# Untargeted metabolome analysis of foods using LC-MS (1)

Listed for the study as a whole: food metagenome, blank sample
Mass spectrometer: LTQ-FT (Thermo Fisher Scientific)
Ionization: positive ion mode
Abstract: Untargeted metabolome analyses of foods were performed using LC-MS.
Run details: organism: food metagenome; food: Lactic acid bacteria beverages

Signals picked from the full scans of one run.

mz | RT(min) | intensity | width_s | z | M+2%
394.582 | 48.18 | 2.1e4 | 30 | - | -
1003.110 | 48.21 | 2.0e4 | 16 | - | -
1128.495 | 48.21 | 1.9e4 | 30 | - | -
1187.555 | 48.21 | 1.8e4 | 11 | 3 | -
1042.053 | 48.21 | 1.7e4 | 11 | 2 | -
1289.569 | 48.21 | 1.5e4 | 42 | - | -
1065.565 | 48.24 | 2.3e4 | 34 | - | -
977.043 | 48.24 | 2.1e4 | 15 | 2 | -
851.249 | 48.24 | 1.5e4 | 19 | - | -
931.231 | 48.24 | 1.5e4 | 12 | - | -
1063.811 | 48.28 | 7.1e4 | 26 | - | -
1027.597 | 48.28 | 5.2e4 | 13 | 1 | 22
865.450 | 48.28 | 4.4e4 | 25 | - | -
851.449 | 48.28 | 3.5e4 | 23 | 1 | -
1064.002 | 48.28 | 1.7e4 | 23 | 2 | -
690.494 | 48.31 | 3.3e4 | 28 | - | -
851.850 | 48.31 | 3.3e4 | 34 | - | -
598.330 | 48.34 | 1.5e4 | 16 | - | -
866.453 | 48.37 | 1.7e4 | 25 | - | -
863.957 | 48.37 | 1.5e4 | 14 | - | -
976.794 | 48.41 | 1.7e4 | 25 | 2 | -
1003.220 | 48.41 | 1.5e4 | 18 | - | -
710.869 | 48.44 | 5.9e4 | 14 | 2 | -
690.484 | 48.44 | 3.2e4 | 24 | - | -
613.764 | 48.44 | 3.1e4 | 14 | - | -
789.120 | 48.44 | 2.3e4 | 14 | - | -
424.920 | 48.44 | 1.8e4 | 22 | - | -
674.859 | 48.44 | 1.6e4 | 8 | - | -
1282.687 | 48.47 | 5.6e4 | 16 | 1 | 28
727.373 | 48.47 | 3.9e4 | 12 | 2 | -
552.391 | 48.47 | 2.1e4 | 22 | - | -
1155.210 | 48.50 | 1.9e4 | 10 | 3 | -
899.536 | 48.54 | 1.7e4 | 14 | - | -
590.342 | 48.57 | 1.7e4 | 8 | 2 | -
903.000 | 48.57 | 1.6e4 | 16 | - | -
1002.997 | 48.57 | 1.5e4 | 39 | - | -
645.697 | 48.61 | 2.7e4 | 18 | 3 | -
910.567 | 48.61 | 2.2e4 | 47 | - | -
992.021 | 48.67 | 3.8e4 | 15 | 2 | -
690.527 | 48.67 | 3.0e4 | 16 | - | -
626.355 | 48.67 | 2.9e4 | 15 | - | -
646.030 | 48.67 | 2.0e4 | 24 | 3 | -
552.425 | 48.67 | 1.8e4 | 15 | - | -
453.242 | 48.71 | 3.5e4 | 17 | 2 | -
613.782 | 48.71 | 3.3e4 | 10 | - | -
394.579 | 48.71 | 1.8e4 | 50 | - | -
986.365 | 48.80 | 1.6e4 | 18 | - | -
697.870 | 48.83 | 4.5e4 | 10 | 2 | -
613.795 | 48.83 | 3.7e4 | 27 | - | -
789.159 | 48.83 | 2.8e4 | 30 | - | -
953.479 | 48.83 | 2.3e4 | 14 | 1 | -
909.510 | 48.83 | 1.6e4 | 9 | - | -
1164.551 | 48.83 | 1.5e4 | 10 | - | -
394.590 | 48.85 | 2.0e4 | 31 | - | -
424.942 | 48.85 | 1.8e4 | 41 | - | -
1205.063 | 48.85 | 1.7e4 | 11 | - | -
820.944 | 48.88 | 6.6e4 | 13 | 2 | -
690.504 | 48.88 | 4.2e4 | 33 | - | -
613.783 | 48.88 | 4.1e4 | 47 | - | -
997.580 | 48.88 | 3.5e4 | 15 | 2 | -
630.342 | 48.88 | 2.3e4 | 18 | - | -
1204.816 | 48.88 | 2.2e4 | 9 | - | -
639.334 | 48.88 | 1.9e4 | 18 | 2 | -
1073.368 | 48.88 | 1.5e4 | 44 | - | -
628.306 | 48.91 | 3.8e4 | 17 | 2 | -
1255.530 | 48.91 | 2.7e4 | 15 | 1 | -
636.856 | 48.91 | 2.5e4 | 15 | 2 | -
394.586 | 48.91 | 2.0e4 | 29 | - | -
665.388 | 48.91 | 1.9e4 | 15 | 3 | -
437.203 | 48.91 | 1.6e4 | 14 | 3 | -
655.302 | 48.91 | 1.5e4 | 16 | - | -
1380.984 | 48.95 | 2.3e4 | 41 | - | -
1036.886 | 48.95 | 2.2e4 | 19 | - | -
1204.561 | 48.95 | 1.8e4 | 13 | - | -
1104.802 | 48.95 | 1.6e4 | 33 | - | -
1037.221 | 48.95 | 1.5e4 | 15 | - | -
920.678 | 48.98 | 2.1e4 | 41 | - | -
986.280 | 48.98 | 1.6e4 | 63 | - | -
1036.549 | 49.02 | 2.4e4 | 15 | - | -
1091.037 | 49.02 | 1.8e4 | 24 | - | -
1133.249 | 49.06 | 5.8e4 | 17 | 3 | -
565.798 | 49.06 | 2.3e4 | 13 | 2 | -
1139.259 | 49.06 | 1.9e4 | 15 | 3 | -
1352.164 | 49.06 | 1.8e4 | 26 | - | -
900.482 | 49.06 | 1.5e4 | 13 | - | -
718.869 | 49.10 | 1.5e4 | 11 | - | -
1207.291 | 49.20 | 1.7e4 | 27 | - | -
1164.296 | 49.22 | 6.1e4 | 16 | 2 | -
1164.047 | 49.22 | 5.9e4 | 12 | 2 | -
607.665 | 49.22 | 1.6e4 | 7 | 3 | -
854.952 | 49.25 | 3.3e4 | 15 | 2 | -
1163.794 | 49.25 | 2.5e4 | 16 | - | -
1145.842 | 49.28 | 1.8e4 | 20 | - | -
1278.364 | 49.31 | 1.8e4 | 15 | 3 | -
990.471 | 49.31 | 1.7e4 | 12 | 1 | -
705.367 | 49.34 | 5.1e4 | 16 | 2 | -
959.274 | 49.37 | 4.4e4 | 16 | 2 | -
1181.110 | 49.37 | 2.8e4 | 15 | - | -
1020.802 | 49.37 | 2.5e4 | 22 | 2 | -
959.021 | 49.37 | 1.6e4 | 13 | - | -
